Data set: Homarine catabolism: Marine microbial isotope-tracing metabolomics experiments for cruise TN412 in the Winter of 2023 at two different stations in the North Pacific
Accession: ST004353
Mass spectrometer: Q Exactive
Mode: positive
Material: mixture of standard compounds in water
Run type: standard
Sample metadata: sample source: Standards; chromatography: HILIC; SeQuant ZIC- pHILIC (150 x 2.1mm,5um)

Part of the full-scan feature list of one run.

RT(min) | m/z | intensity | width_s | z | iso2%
15.17 | 344.916 | 3.0e4 | 10 | - | -
15.17 | 239.923 | 3.0e4 | 12 | - | -
15.17 | 165.051 | 2.8e4 | 26 | - | -
15.19 | 164.921 | 3.8e4 | 18 | - | -
15.19 | 132.102 | 2.7e4 | 26 | - | -
15.19 | 73.040 | 2.5e4 | 24 | - | -
15.20 | 218.975 | 1.1e5 | 18 | - | -
15.20 | 282.970 | 8.2e4 | 19 | 1 | -
15.20 | 260.001 | 6.6e4 | 20 | - | -
15.20 | 241.943 | 6.2e4 | 19 | - | -
15.20 | 276.965 | 6.0e4 | 11 | - | -
15.20 | 246.021 | 4.9e4 | 15 | - | -
15.20 | 257.921 | 4.4e4 | 20 | - | -
15.20 | 303.902 | 4.2e4 | 15 | - | -
15.20 | 240.909 | 3.8e4 | 21 | - | -
15.20 | 304.978 | 3.0e4 | 18 | - | -
15.20 | 322.946 | 2.7e4 | 11 | - | -
15.20 | 236.985 | 2.5e4 | 14 | - | -
15.22 | 224.979 | 2.7e5 | 18 | 1 | 14
15.22 | 258.955 | 5.7e4 | 19 | - | -
15.22 | 284.004 | 5.0e4 | 18 | - | -
15.22 | 222.911 | 4.2e4 | 21 | - | -
15.22 | 299.981 | 3.9e4 | 21 | - | -
15.22 | 384.934 | 2.8e4 | 9 | - | -
15.22 | 127.112 | 2.8e4 | 14 | - | -
15.22 | 281.920 | 2.6e4 | 12 | - | -
15.23 | 95.050 | 1.0e5 | 13 | - | -
15.23 | 281.936 | 4.5e4 | 18 | - | -
15.23 | 240.957 | 4.1e4 | 16 | - | -
15.25 | 244.024 | 2.4e5 | 19 | 1 | -
15.25 | 221.008 | 1.0e5 | 16 | - | -
15.25 | 223.945 | 9.6e4 | 21 | - | -
15.25 | 113.110 | 8.3e4 | 184 | - | -
15.25 | 142.939 | 5.8e4 | 17 | - | -
15.25 | 348.967 | 5.3e4 | 17 | - | -
15.25 | 77.039 | 3.2e4 | 19 | - | -
15.25 | 201.963 | 3.2e4 | 18 | - | -
15.25 | 400.244 | 2.6e4 | 68 | - | -
15.26 | 167.047 | 5.2e4 | 48 | - | -
15.26 | 260.988 | 3.6e4 | 12 | - | -
15.26 | 234.185 | 3.1e4 | 35 | - | -
15.26 | 290.269 | 2.8e4 | 301 | - | -
15.28 | 298.947 | 3.1e4 | 21 | - | -
15.28 | 241.004 | 2.7e4 | 54 | - | -
15.31 | 94.546 | 9.1e4 | 19 | - | -
15.34 | 103.087 | 1.1e5 | 10 | - | -
15.34 | 119.082 | 3.3e4 | 6 | - | -
15.34 | 257.267 | 2.6e4 | 44 | - | -
15.34 | 339.926 | 2.6e4 | 7 | - | -
15.34 | 334.090 | 2.6e4 | 9 | - | -
15.39 | 180.044 | 1.5e5 | 135 | - | -
15.39 | 60.058 | 4.5e4 | 18 | - | -
15.39 | 273.012 | 3.8e4 | 12 | - | -
15.42 | 168.990 | 5.3e4 | 14 | - | -
15.42 | 126.092 | 2.6e4 | 65 | - | -
15.45 | 94.546 | 1.0e5 | 40 | - | -
15.46 | 328.978 | 3.1e4 | 18 | - | -
15.46 | 174.113 | 2.7e4 | 33 | - | -
15.46 | 294.994 | 2.5e4 | 11 | - | -
15.48 | 73.532 | 4.2e4 | 21 | - | -
15.48 | 112.051 | 3.9e4 | 17 | - | -
15.52 | 95.050 | 1.1e5 | 8 | - | -
15.54 | 215.973 | 2.6e4 | 10 | - | -
15.54 | 108.081 | 2.5e4 | 68 | - | -
15.56 | 217.007 | 6.1e4 | 11 | - | -
15.56 | 274.998 | 2.5e4 | 12 | - | -
15.57 | 90.092 | 1.8e5 | 141 | - | -
15.57 | 154.098 | 2.5e4 | 16 | - | -
15.59 | 143.011 | 4.4e4 | 106 | - | -
15.59 | 84.064 | 4.3e4 | 44 | - | -
15.59 | 253.016 | 3.1e4 | 14 | - | -
15.60 | 195.025 | 1.0e5 | 9 | - | -
15.62 | 96.081 | 5.3e4 | 154 | - | -
15.62 | 165.114 | 3.0e4 | 93 | - | -
15.63 | 137.984 | 6.4e4 | 5 | - | -
15.65 | 73.077 | 1.4e5 | 17 | - | -
15.66 | 95.050 | 9.5e4 | 5 | - | -
15.68 | 235.056 | 5.4e4 | 11 | - | -
15.68 | 260.002 | 4.5e4 | 14 | - | -
15.68 | 127.074 | 3.2e4 | 6 | - | -
15.71 | 137.984 | 6.9e4 | 5 | - | -
15.73 | 140.021 | 7.6e4 | 145 | - | -
15.76 | 111.039 | 8.4e4 | 169 | - | -
15.77 | 72.081 | 1.7e5 | 111 | - | -
15.77 | 112.062 | 1.1e5 | 16 | - | -
15.77 | 95.050 | 1.0e5 | 6 | - | -
15.77 | 120.056 | 3.5e4 | 26 | - | -
15.79 | 85.051 | 2.5e4 | 23 | - | -
15.83 | 88.076 | 2.9e5 | 182 | - | -
15.85 | 112.051 | 5.1e4 | 19 | - | -
15.85 | 83.536 | 3.5e4 | 18 | - | -
15.85 | 142.086 | 3.0e4 | 35 | - | -
15.86 | 124.087 | 1.8e5 | 62 | - | -
15.86 | 111.056 | 9.4e4 | 141 | - | -
15.86 | 96.045 | 5.4e4 | 28 | - | -
15.86 | 149.117 | 4.8e4 | 19 | - | -
15.90 | 137.984 | 7.4e4 | 23 | - | -
15.90 | 279.046 | 3.5e4 | 16 | - | -
15.91 | 60.058 | 4.9e4 | 6 | - | -
15.93 | 256.030 | 3.5e4 | 11 | - | -
